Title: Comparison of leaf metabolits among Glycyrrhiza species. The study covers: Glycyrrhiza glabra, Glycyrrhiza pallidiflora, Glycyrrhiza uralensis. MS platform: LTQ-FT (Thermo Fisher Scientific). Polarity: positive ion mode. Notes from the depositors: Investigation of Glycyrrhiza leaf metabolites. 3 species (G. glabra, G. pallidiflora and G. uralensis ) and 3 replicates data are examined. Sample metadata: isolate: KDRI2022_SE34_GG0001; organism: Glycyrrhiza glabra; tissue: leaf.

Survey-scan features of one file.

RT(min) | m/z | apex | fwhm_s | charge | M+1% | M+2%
33.29 | 736.282 | 2.6e4 | 7 | - | - | -
33.33 | 261.107 | 7.9e4 | 7 | - | - | -
33.33 | 309.998 | 3.9e4 | 11 | - | - | -
33.33 | 377.042 | 3.9e4 | 10 | - | - | -
33.33 | 507.150 | 3.7e4 | 11 | - | - | -
33.36 | 1075.377 | 6.8e4 | 14 | 2 | 122 | -
33.36 | 533.130 | 6.3e4 | 9 | - | - | -
33.36 | 433.649 | 3.4e4 | 16 | 2 | 80 | -
33.36 | 862.266 | 3.1e4 | 17 | - | - | -
33.38 | 220.092 | 8.8e4 | 15 | 2 | 22 | -
33.38 | 431.164 | 6.7e4 | 15 | 2 | 61 | -
33.38 | 220.096 | 5.9e4 | 16 | 2 | 29 | -
33.38 | 211.584 | 5.3e4 | 12 | - | - | -
33.38 | 1286.455 | 5.1e4 | 14 | 2 | 139 | -
33.38 | 220.091 | 3.1e4 | 11 | - | - | -
33.38 | 222.570 | 2.7e4 | 14 | - | - | -
33.38 | 303.123 | 2.5e4 | 10 | - | - | -
33.40 | 445.134 | 1.4e5 | 19 | 1 | 25 | -
33.40 | 1007.377 | 1.0e5 | 10 | 1 | 57 | 17
33.40 | 235.181 | 8.5e4 | 9 | - | - | -
33.40 | 211.579 | 8.3e4 | 5 | 2 | 14 | -
33.40 | 747.272 | 6.5e4 | 9 | - | - | -
33.40 | 431.172 | 6.0e4 | 16 | 2 | 51 | -
33.40 | 602.245 | 5.7e4 | 7 | - | - | -
33.40 | 433.640 | 5.7e4 | 17 | 1 | 15 | -
33.40 | 405.155 | 5.2e4 | 7 | - | - | -
33.40 | 433.653 | 4.1e4 | 15 | 2 | 66 | -
33.40 | 292.609 | 3.8e4 | 9 | - | - | -
33.40 | 607.200 | 3.3e4 | 5 | - | - | -
33.40 | 387.144 | 2.8e4 | 8 | - | - | -
33.43 | 845.276 | 1.1e5 | 12 | 1 | 50 | 18
33.43 | 1267.481 | 1.1e5 | 12 | 1 | 64 | 25
33.43 | 431.162 | 1.1e5 | 16 | 2 | 40 | -
33.43 | 261.110 | 9.7e4 | 14 | 1 | 18 | -
33.43 | 431.175 | 8.1e4 | 14 | 2 | 38 | -
33.43 | 683.239 | 8.1e4 | 12 | 1 | 40 | -
33.43 | 211.579 | 7.9e4 | 14 | 2 | 14 | -
33.43 | 220.094 | 7.9e4 | 9 | 2 | 22 | -
33.43 | 1289.463 | 5.8e4 | 16 | 1 | 93 | -
33.43 | 683.259 | 5.8e4 | 12 | 1 | 53 | -
33.43 | 679.321 | 5.6e4 | 16 | 1 | 46 | -
33.43 | 1284.507 | 5.6e4 | 14 | 1 | 77 | 28
33.43 | 449.108 | 5.4e4 | 8 | - | - | -
33.43 | 287.444 | 4.5e4 | 16 | - | - | -
33.43 | 220.097 | 3.8e4 | 19 | 2 | 45 | -
33.43 | 211.582 | 3.5e4 | 16 | 2 | 33 | -
33.43 | 631.203 | 3.4e4 | 10 | - | - | -
33.43 | 220.594 | 2.7e4 | 13 | - | - | -
33.45 | 846.312 | 7.4e4 | 12 | 1 | 32 | -
33.47 | 211.583 | 5.6e4 | 14 | - | - | -
33.49 | 864.296 | 6.7e4 | 16 | 2 | 95 | -
33.49 | 434.141 | 3.2e4 | 17 | 2 | 27 | -
33.49 | 434.155 | 2.7e4 | 7 | - | - | -
33.53 | 653.218 | 1.4e5 | 19 | 2 | 85 | -
33.53 | 235.180 | 1.0e5 | 8 | - | - | -
33.53 | 442.139 | 9.2e4 | 20 | 2 | 75 | -
33.53 | 1031.440 | 6.7e4 | 23 | 1 | 56 | -
33.53 | 272.086 | 3.5e4 | 8 | - | - | -
33.53 | 653.189 | 2.9e4 | 9 | - | - | -
33.53 | 929.276 | 2.6e4 | 7 | - | - | -
33.56 | 823.267 | 1.2e5 | 9 | 1 | 32 | -
33.56 | 384.129 | 4.4e4 | 16 | 1 | 20 | -
33.56 | 377.042 | 3.6e4 | 7 | - | - | -
33.58 | 863.260 | 9.0e4 | 11 | 1 | 38 | -
33.58 | 858.255 | 4.2e4 | 11 | 1 | 41 | -
33.58 | 627.202 | 3.3e4 | 5 | 2 | 62 | -
33.58 | 863.241 | 2.9e4 | 11 | - | - | -
33.58 | 841.230 | 2.9e4 | 11 | 1 | 49 | -
33.58 | 858.287 | 2.6e4 | 7 | 1 | 58 | -
33.61 | 389.163 | 4.8e4 | 5 | - | - | -
33.61 | 841.260 | 3.3e4 | 12 | 1 | 52 | -
33.61 | 863.210 | 3.1e4 | 7 | 1 | 38 | -
33.61 | 823.250 | 2.8e4 | 11 | 1 | 44 | -
33.63 | 810.319 | 1.1e5 | 8 | 1 | 40 | -
33.63 | 815.275 | 1.0e5 | 8 | 1 | 45 | -
33.63 | 394.119 | 6.1e4 | 5 | - | - | -
33.63 | 485.199 | 3.5e4 | 7 | - | - | -
33.63 | 457.111 | 3.2e4 | 8 | - | - | -
33.65 | 388.156 | 8.6e4 | 11 | - | - | -
33.65 | 435.129 | 7.8e4 | 11 | 1 | 16 | -
33.65 | 393.121 | 3.2e4 | 12 | 1 | 26 | 33
33.65 | 601.186 | 2.6e4 | 7 | 2 | 65 | -
33.65 | 827.238 | 2.6e4 | 8 | 1 | 44 | -
33.65 | 379.039 | 2.6e4 | 9 | - | - | -
33.67 | 393.112 | 7.5e4 | 14 | - | - | -
33.67 | 533.129 | 4.5e4 | 12 | - | - | -
33.67 | 779.208 | 3.2e4 | 11 | - | - | -
33.70 | 763.243 | 1.1e5 | 8 | 1 | 38 | 10
33.70 | 741.261 | 1.0e5 | 8 | 1 | 46 | -
33.70 | 758.288 | 1.0e5 | 8 | 1 | 40 | 11
33.70 | 393.105 | 9.6e4 | 12 | 1 | 16 | -
33.70 | 353.123 | 6.1e4 | 9 | - | - | -
33.70 | 619.187 | 5.1e4 | 9 | - | - | -
33.70 | 309.998 | 4.1e4 | 14 | - | - | -
33.70 | 575.171 | 4.1e4 | 8 | 2 | 50 | -
33.70 | 390.107 | 3.9e4 | 9 | - | - | -
33.72 | 658.235 | 4.5e4 | 11 | 1 | 38 | -
33.72 | 718.301 | 3.7e4 | 14 | - | - | -
33.74 | 235.181 | 1.2e5 | 45 | 1 | 16 | -
33.74 | 667.298 | 7.2e4 | 11 | 1 | 33 | -
33.74 | 564.259 | 2.9e4 | 9 | - | - | -
33.76 | 635.161 | 5.8e4 | 11 | 1 | 29 | -
33.76 | 751.264 | 2.9e4 | 10 | - | - | -
33.78 | 811.419 | 4.5e4 | 42 | - | - | -
33.78 | 463.109 | 4.5e4 | 11 | 1 | 27 | -
33.78 | 463.118 | 4.1e4 | 11 | 1 | 20 | -
33.81 | 933.268 | 1.1e5 | 10 | 1 | 45 | -
33.83 | 685.199 | 2.5e4 | 17 | - | - | -
33.86 | 373.222 | 8.7e4 | 9 | - | - | -
33.86 | 395.204 | 6.8e4 | 12 | - | - | -
33.86 | 828.293 | 3.6e4 | 15 | 1 | 41 | -
33.88 | 725.266 | 2.7e4 | 6 | - | - | -
33.90 | 810.918 | 9.3e4 | 60 | - | - | -
33.90 | 476.249 | 4.8e4 | 11 | - | - | -
33.90 | 377.042 | 4.4e4 | 23 | - | - | -
33.90 | 700.245 | 3.6e4 | 13 | 1 | 55 | -
33.90 | 904.346 | 3.5e4 | 11 | 1 | 50 | -
33.93 | 481.205 | 4.6e4 | 10 | - | - | -
33.93 | 705.201 | 3.0e4 | 11 | - | - | -
33.93 | 848.299 | 2.8e4 | 19 | 1 | 26 | -
33.96 | 543.242 | 9.1e4 | 12 | 1 | 17 | -
33.96 | 538.286 | 4.8e4 | 12 | - | - | -
33.96 | 810.400 | 2.8e4 | 50 | - | - | -
33.96 | 990.347 | 2.6e4 | 8 | 1 | 62 | -
33.96 | 503.249 | 2.5e4 | 10 | - | - | -
33.99 | 449.107 | 1.4e5 | 7 | 1 | 7 | 8
33.99 | 451.124 | 7.3e4 | 12 | 1 | 15 | -
34.02 | 395.191 | 4.0e4 | 9 | - | - | -
34.02 | 551.104 | 4.0e4 | 11 | - | - | -
34.02 | 417.173 | 3.7e4 | 12 | - | - | -
34.04 | 810.416 | 9.4e4 | 38 | - | - | -
34.04 | 693.192 | 8.1e4 | 15 | 1 | 25 | -
34.04 | 449.094 | 7.3e4 | 9 | 1 | 21 | -
34.04 | 308.001 | 6.8e4 | 42 | - | - | -
34.04 | 376.029 | 6.0e4 | 280 | - | - | -
34.04 | 609.272 | 5.8e4 | 17 | 1 | 50 | -
34.04 | 713.161 | 5.2e4 | 19 | 1 | 24 | -
34.04 | 481.130 | 5.0e4 | 18 | - | - | -
34.04 | 378.025 | 4.9e4 | 62 | - | - | -
34.04 | 449.115 | 4.6e4 | 11 | 1 | 26 | 22
34.04 | 475.113 | 3.9e4 | 20 | - | - | -
34.04 | 1118.724 | 3.0e4 | 20 | 1 | 63 | -
34.04 | 756.272 | 2.9e4 | 9 | - | - | -
34.04 | 665.172 | 2.8e4 | 12 | - | - | -
34.04 | 471.075 | 2.6e4 | 13 | - | - | -
34.07 | 649.240 | 1.4e5 | 9 | 1 | 30 | -
34.07 | 644.285 | 1.2e5 | 9 | 1 | 27 | -
34.07 | 649.258 | 1.0e5 | 9 | 1 | 26 | -
34.07 | 1190.539 | 3.8e4 | 14 | 1 | 61 | -
34.07 | 324.627 | 3.4e4 | 7 | - | - | -
34.07 | 322.149 | 3.3e4 | 9 | - | - | -
34.07 | 883.313 | 3.0e4 | 7 | - | - | -
34.07 | 322.157 | 2.8e4 | 10 | - | - | -
34.11 | 324.634 | 3.1e4 | 7 | - | - | -
34.11 | 644.328 | 2.7e4 | 9 | - | - | -
34.14 | 459.148 | 1.4e5 | 18 | 1 | 18 | -
34.14 | 749.358 | 6.0e4 | 9 | 1 | 43 | -
34.14 | 903.257 | 4.9e4 | 8 | - | - | -
34.14 | 744.403 | 4.4e4 | 10 | - | - | -
34.14 | 454.192 | 3.9e4 | 18 | 1 | 24 | -
34.14 | 371.122 | 3.2e4 | 10 | - | - | -
34.14 | 727.376 | 3.0e4 | 8 | - | - | -
34.14 | 913.299 | 2.9e4 | 9 | - | - | -
34.16 | 266.102 | 3.1e4 | 10 | - | - | -
34.16 | 435.116 | 2.7e4 | 10 | - | - | -
34.19 | 435.129 | 1.3e5 | 10 | 1 | 25 | -
34.19 | 371.131 | 1.3e5 | 11 | 1 | 25 | -
34.19 | 446.201 | 3.5e4 | 6 | - | - | -
34.21 | 451.158 | 7.6e4 | 6 | - | - | -
34.21 | 266.565 | 5.5e4 | 10 | - | - | -
34.21 | 966.326 | 4.7e4 | 8 | 1 | 40 | -
34.21 | 266.560 | 3.6e4 | 8 | - | - | -
34.21 | 996.337 | 3.1e4 | 10 | - | - | -
34.21 | 1141.404 | 2.9e4 | 8 | 1 | 60 | -
34.23 | 775.171 | 8.7e4 | 8 | 1 | 25 | -
34.23 | 446.202 | 6.5e4 | 7 | - | - | -
34.23 | 933.209 | 6.5e4 | 8 | 1 | 43 | -
34.23 | 417.118 | 5.6e4 | 7 | - | - | -
34.23 | 933.245 | 4.7e4 | 7 | - | - | -
34.23 | 509.165 | 4.7e4 | 6 | - | - | -
34.23 | 753.151 | 4.2e4 | 10 | 1 | 38 | -
34.23 | 376.035 | 3.8e4 | 47 | - | - | -
34.23 | 955.250 | 3.8e4 | 7 | - | - | -
34.23 | 753.175 | 3.3e4 | 13 | 1 | 50 | -
34.23 | 505.134 | 3.3e4 | 10 | - | - | -
34.23 | 770.215 | 3.2e4 | 11 | - | - | -
34.23 | 1028.305 | 2.9e4 | 6 | 1 | 64 | -
34.26 | 496.165 | 1.3e5 | 10 | 1 | 23 | -
34.26 | 496.176 | 1.0e5 | 10 | 1 | 22 | 12
34.26 | 974.331 | 8.5e4 | 7 | 1 | 47 | -
34.26 | 979.286 | 7.1e4 | 8 | 1 | 46 | -
34.26 | 309.998 | 5.0e4 | 61 | - | - | -
34.26 | 1136.383 | 4.2e4 | 6 | - | - | -
34.26 | 658.206 | 3.8e4 | 8 | 1 | 34 | -
34.26 | 1141.339 | 3.2e4 | 6 | - | - | -
34.26 | 658.223 | 3.1e4 | 7 | - | - | -
34.28 | 641.208 | 9.9e4 | 9 | 1 | 22 | -
34.28 | 663.190 | 8.4e4 | 10 | 1 | 29 | -
34.28 | 479.139 | 8.4e4 | 10 | 1 | 22 | -
34.28 | 380.032 | 6.3e4 | 16 | - | - | -
34.28 | 501.120 | 6.2e4 | 10 | 1 | 14 | -
34.28 | 248.086 | 3.7e4 | 8 | - | - | -
34.28 | 479.163 | 3.3e4 | 10 | - | - | -
34.30 | 563.131 | 7.0e4 | 10 | - | - | -
34.30 | 377.042 | 5.2e4 | 21 | - | - | -
34.30 | 1002.420 | 3.5e4 | 10 | - | - | -
34.30 | 839.262 | 3.4e4 | 13 | - | - | -
34.30 | 667.260 | 3.4e4 | 6 | - | - | -
34.30 | 963.278 | 3.3e4 | 6 | 1 | 46 | -
34.30 | 385.588 | 2.6e4 | 13 | - | - | -
34.30 | 248.091 | 2.5e4 | 8 | - | - | -
34.33 | 793.181 | 9.6e4 | 9 | 1 | 44 | -
34.33 | 585.122 | 5.8e4 | 7 | - | - | -
34.33 | 772.162 | 5.1e4 | 9 | - | - | -
34.33 | 889.205 | 3.6e4 | 6 | - | - | -
34.33 | 281.570 | 2.7e4 | 9 | - | - | -
34.33 | 1007.374 | 2.6e4 | 12 | - | - | -
34.36 | 771.185 | 1.3e5 | 9 | 1 | 34 | -
34.36 | 609.218 | 5.7e4 | 10 | 1 | 28 | -
34.36 | 621.203 | 3.8e4 | 10 | - | - | -
34.36 | 631.200 | 3.4e4 | 10 | - | - | -
34.36 | 626.245 | 3.4e4 | 10 | - | - | -
34.40 | 841.278 | 1.4e5 | 13 | 1 | 38 | -
34.40 | 684.344 | 6.3e4 | 8 | - | - | -
34.40 | 999.300 | 4.5e4 | 8 | - | - | -
34.40 | 841.260 | 4.4e4 | 12 | 1 | 50 | -
34.40 | 689.300 | 3.5e4 | 8 | - | - | -
34.40 | 841.231 | 2.8e4 | 10 | - | - | -
34.40 | 469.354 | 2.7e4 | 13 | - | - | -
34.40 | 988.404 | 2.6e4 | 10 | - | - | -
34.43 | 972.409 | 7.0e4 | 8 | 1 | 49 | -
34.43 | 977.365 | 5.8e4 | 8 | 1 | 49 | -
34.47 | 451.124 | 1.4e5 | 8 | - | - | -
34.47 | 1058.409 | 9.2e4 | 8 | - | - | -
34.47 | 535.236 | 5.4e4 | 10 | - | - | -
34.47 | 530.281 | 5.1e4 | 8 | - | - | -
34.47 | 449.108 | 4.3e4 | 6 | - | - | -
34.50 | 433.113 | 1.2e5 | 7 | 1 | 18 | -
34.50 | 771.379 | 8.2e4 | 8 | - | - | -
34.50 | 380.033 | 5.7e4 | 7 | - | - | -
34.50 | 1206.533 | 5.6e4 | 11 | 1 | 56 | -
34.50 | 397.184 | 5.3e4 | 8 | - | - | -
34.50 | 438.234 | 4.3e4 | 10 | - | - | -
34.50 | 1174.363 | 3.9e4 | 8 | - | - | -
34.50 | 975.350 | 2.9e4 | 10 | - | - | -
34.53 | 392.228 | 1.2e5 | 9 | - | - | -
34.53 | 235.181 | 1.1e5 | 10 | 1 | 14 | -
34.53 | 766.423 | 8.2e4 | 8 | 1 | 38 | -
34.53 | 601.129 | 7.8e4 | 10 | 1 | 22 | -
34.53 | 1179.318 | 6.9e4 | 8 | 1 | 63 | -
34.53 | 289.584 | 5.6e4 | 10 | 2 | 50 | -
34.53 | 694.159 | 4.3e4 | 5 | 2 | 52 | -
34.53 | 1157.336 | 4.0e4 | 8 | 1 | 63 | -
34.53 | 1167.376 | 3.1e4 | 6 | - | - | -
34.55 | 1349.363 | 1.0e5 | 8 | 1 | 70 | 29
34.55 | 385.596 | 7.7e4 | 10 | - | - | -
34.55 | 289.589 | 6.8e4 | 10 | 2 | 26 | -
34.55 | 257.061 | 5.4e4 | 10 | - | - | -
34.55 | 1371.344 | 4.3e4 | 8 | 1 | 86 | -
34.55 | 793.139 | 3.9e4 | 14 | 1 | 47 | -
34.55 | 289.591 | 3.0e4 | 10 | 2 | 28 | -
34.55 | 386.089 | 2.9e4 | 6 | - | - | -
34.58 | 289.586 | 1.2e5 | 10 | 2 | 22 | -
34.58 | 433.113 | 1.1e5 | 5 | 1 | 19 | -
34.58 | 385.600 | 9.4e4 | 10 | - | - | -
34.58 | 385.605 | 5.3e4 | 10 | 2 | 23 | -
34.58 | 289.578 | 4.3e4 | 10 | 2 | 23 | -
34.58 | 788.226 | 4.3e4 | 10 | 1 | 45 | -
34.58 | 839.263 | 4.2e4 | 8 | - | - | -
34.58 | 289.576 | 4.1e4 | 8 | 2 | 24 | -
34.58 | 385.582 | 4.1e4 | 8 | - | - | -
34.58 | 793.166 | 4.0e4 | 12 | 1 | 44 | -
34.58 | 579.132 | 3.8e4 | 10 | - | - | -
34.58 | 257.071 | 3.4e4 | 6 | - | - | -
34.58 | 385.585 | 3.0e4 | 10 | - | - | -
34.60 | 441.246 | 7.9e4 | 9 | - | - | -
34.60 | 380.032 | 6.2e4 | 13 | - | - | -
34.60 | 436.291 | 3.8e4 | 9 | - | - | -
34.60 | 435.129 | 3.0e4 | 10 | - | - | -
34.60 | 379.039 | 2.7e4 | 16 | - | - | -
34.63 | 531.148 | 1.2e5 | 10 | - | - | -
34.63 | 1088.420 | 5.3e4 | 13 | - | - | -
34.63 | 526.173 | 4.7e4 | 12 | - | - | -
34.63 | 1071.394 | 4.5e4 | 20 | 1 | 57 | -
34.63 | 377.157 | 4.2e4 | 8 | - | - | -
34.63 | 655.159 | 2.8e4 | 10 | - | - | -
34.63 | 372.202 | 2.6e4 | 7 | - | - | -
34.66 | 1074.404 | 8.5e4 | 8 | 1 | 58 | -
34.66 | 801.195 | 7.1e4 | 8 | 1 | 45 | -
34.66 | 801.167 | 6.2e4 | 11 | 1 | 53 | -
34.66 | 1079.360 | 4.6e4 | 11 | - | - | -
34.66 | 877.314 | 3.9e4 | 12 | - | - | -
34.70 | 459.201 | 7.1e4 | 7 | - | - | -
34.70 | 823.192 | 5.1e4 | 9 | - | - | -
34.70 | 990.347 | 4.3e4 | 19 | - | - | -
34.70 | 811.267 | 3.6e4 | 9 | - | - | -
34.74 | 494.239 | 1.2e5 | 9 | - | - | -
34.74 | 665.283 | 6.0e4 | 9 | - | - | -
34.74 | 1032.320 | 3.9e4 | 8 | - | - | -
34.78 | 679.224 | 6.7e4 | 6 | - | - | -
34.78 | 1136.559 | 6.2e4 | 6 | - | - | -
34.78 | 371.168 | 6.2e4 | 6 | - | - | -
34.78 | 366.213 | 5.6e4 | 8 | - | - | -
34.78 | 1222.529 | 4.5e4 | 8 | - | - | -
34.78 | 478.265 | 3.2e4 | 8 | - | - | -
34.81 | 1028.486 | 1.4e5 | 10 | 1 | 50 | 21
34.81 | 652.225 | 6.0e4 | 7 | - | - | -
34.81 | 380.032 | 5.9e4 | 9 | - | - | -
34.81 | 633.274 | 4.1e4 | 12 | - | - | -
34.81 | 628.318 | 2.7e4 | 14 | - | - | -
34.84 | 1353.633 | 1.3e5 | 8 | 1 | 57 | 27
34.84 | 634.216 | 3.6e4 | 6 | - | - | -
34.84 | 379.039 | 2.9e4 | 6 | - | - | -
34.84 | 943.528 | 2.8e4 | 14 | - | - | -
34.84 | 770.345 | 2.8e4 | 7 | - | - | -
34.86 | 327.594 | 7.2e4 | 8 | 2 | 25 | -
34.86 | 677.159 | 3.8e4 | 8 | - | - | -
34.86 | 327.598 | 2.9e4 | 6 | 2 | 62 | -
34.86 | 327.592 | 2.8e4 | 8 | - | - | -
34.86 | 1204.466 | 2.6e4 | 6 | - | - | -
34.89 | 327.586 | 8.2e4 | 6 | 2 | 43 | -
34.89 | 463.124 | 7.5e4 | 9 | - | - | -
34.89 | 308.001 | 5.3e4 | 8 | - | - | -
34.89 | 677.139 | 4.7e4 | 8 | - | - | -
34.89 | 328.096 | 4.5e4 | 8 | - | - | -
34.89 | 895.249 | 3.5e4 | 8 | - | - | -
34.89 | 1157.395 | 3.0e4 | 8 | 1 | 47 | -
34.91 | 589.192 | 7.3e4 | 9 | - | - | -
34.91 | 629.184 | 3.8e4 | 9 | - | - | -
34.91 | 503.119 | 3.8e4 | 12 | - | - | -
34.91 | 1174.421 | 3.1e4 | 9 | 1 | 58 | -
34.94 | 457.111 | 1.1e5 | 8 | - | - | -
34.94 | 535.089 | 9.6e4 | 7 | 1 | 14 | -
34.94 | 557.091 | 7.5e4 | 6 | - | - | -
34.94 | 521.129 | 7.0e4 | 16 | 1 | 34 | -
34.94 | 312.090 | 6.8e4 | 9 | - | - | -
34.94 | 624.230 | 6.5e4 | 8 | 1 | 44 | -
34.94 | 452.156 | 6.2e4 | 6 | - | - | -
34.94 | 435.116 | 3.3e4 | 9 | - | - | -
34.94 | 462.242 | 3.2e4 | 7 | - | - | -
34.97 | 1119.560 | 8.4e4 | 7 | 1 | 58 | -
34.97 | 607.203 | 3.7e4 | 7 | - | - | -
34.97 | 379.039 | 3.2e4 | 15 | - | - | -
34.97 | 1180.375 | 2.8e4 | 12 | - | - | -
34.99 | 457.207 | 1.2e5 | 6 | 1 | 26 | -
34.99 | 1121.576 | 1.1e5 | 9 | 1 | 55 | -
34.99 | 309.998 | 4.8e4 | 17 | - | - | -
34.99 | 479.189 | 3.7e4 | 7 | - | - | -
34.99 | 1043.268 | 3.2e4 | 6 | - | - | -
34.99 | 459.148 | 2.9e4 | 10 | - | - | -
35.01 | 563.140 | 1.1e5 | 9 | - | - | -
35.01 | 491.155 | 5.6e4 | 10 | - | - | -
35.04 | 757.220 | 1.3e5 | 8 | 1 | 27 | -
35.04 | 1034.281 | 1.1e5 | 8 | 1 | 48 | 16
35.04 | 254.583 | 8.8e4 | 8 | - | - | -
35.04 | 1039.236 | 7.4e4 | 8 | 1 | 47 | 12
35.04 | 1039.280 | 6.9e4 | 8 | 1 | 51 | -
35.04 | 254.578 | 6.0e4 | 8 | - | - | -
35.04 | 263.091 | 5.9e4 | 7 | 2 | 49 | -
35.04 | 473.145 | 5.8e4 | 8 | - | - | -
35.04 | 535.145 | 5.4e4 | 7 | - | - | -
35.04 | 254.585 | 4.8e4 | 8 | - | - | -
35.04 | 263.096 | 4.7e4 | 7 | 2 | 30 | -
35.04 | 254.582 | 4.5e4 | 8 | - | - | -
35.04 | 528.139 | 4.4e4 | 8 | 2 | 67 | -
35.04 | 1035.327 | 4.3e4 | 8 | 1 | 31 | -
35.04 | 263.598 | 4.1e4 | 8 | - | - | -
35.04 | 1017.298 | 3.7e4 | 6 | 1 | 62 | -
35.04 | 1017.257 | 3.5e4 | 6 | 1 | 58 | -
35.04 | 449.108 | 2.9e4 | 8 | - | - | -
35.04 | 263.095 | 2.7e4 | 10 | - | - | -
35.04 | 757.181 | 2.7e4 | 6 | - | - | -
35.04 | 517.177 | 2.6e4 | 7 | - | - | -
35.04 | 757.205 | 2.6e4 | 6 | - | - | -
35.06 | 953.364 | 1.2e5 | 7 | 1 | 46 | -
35.06 | 641.208 | 5.9e4 | 7 | - | - | -
35.06 | 931.382 | 4.6e4 | 7 | - | - | -
35.06 | 1117.441 | 4.4e4 | 10 | 1 | 77 | 32
35.06 | 751.246 | 4.1e4 | 15 | - | - | -
35.06 | 948.349 | 3.8e4 | 7 | - | - | -
35.06 | 782.219 | 3.2e4 | 8 | 2 | 77 | -
35.08 | 663.229 | 5.8e4 | 7 | - | - | -
35.08 | 440.236 | 5.6e4 | 9 | 1 | 18 | -
35.08 | 477.213 | 5.0e4 | 6 | - | - | -
35.08 | 423.223 | 4.7e4 | 7 | - | - | -
35.08 | 862.466 | 4.6e4 | 6 | - | - | -
35.08 | 948.386 | 4.5e4 | 7 | - | - | -
35.08 | 263.098 | 4.4e4 | 11 | 2 | 32 | -
35.08 | 953.305 | 3.0e4 | 6 | - | - | -
35.08 | 263.100 | 2.7e4 | 10 | 2 | 52 | -
35.11 | 461.239 | 1.3e5 | 9 | 1 | 27 | -
35.11 | 1207.576 | 3.5e4 | 7 | - | - | -
35.11 | 580.254 | 2.9e4 | 13 | - | - | -
35.11 | 1026.471 | 2.7e4 | 11 | - | - | -
35.11 | 986.424 | 2.7e4 | 13 | - | - | -
35.13 | 1237.623 | 1.2e5 | 8 | 1 | 71 | -
35.13 | 478.265 | 8.9e4 | 7 | - | - | -
35.13 | 483.221 | 8.1e4 | 9 | 1 | 21 | -
35.13 | 582.165 | 2.6e4 | 6 | - | - | -
35.16 | 761.266 | 4.4e4 | 8 | - | - | -
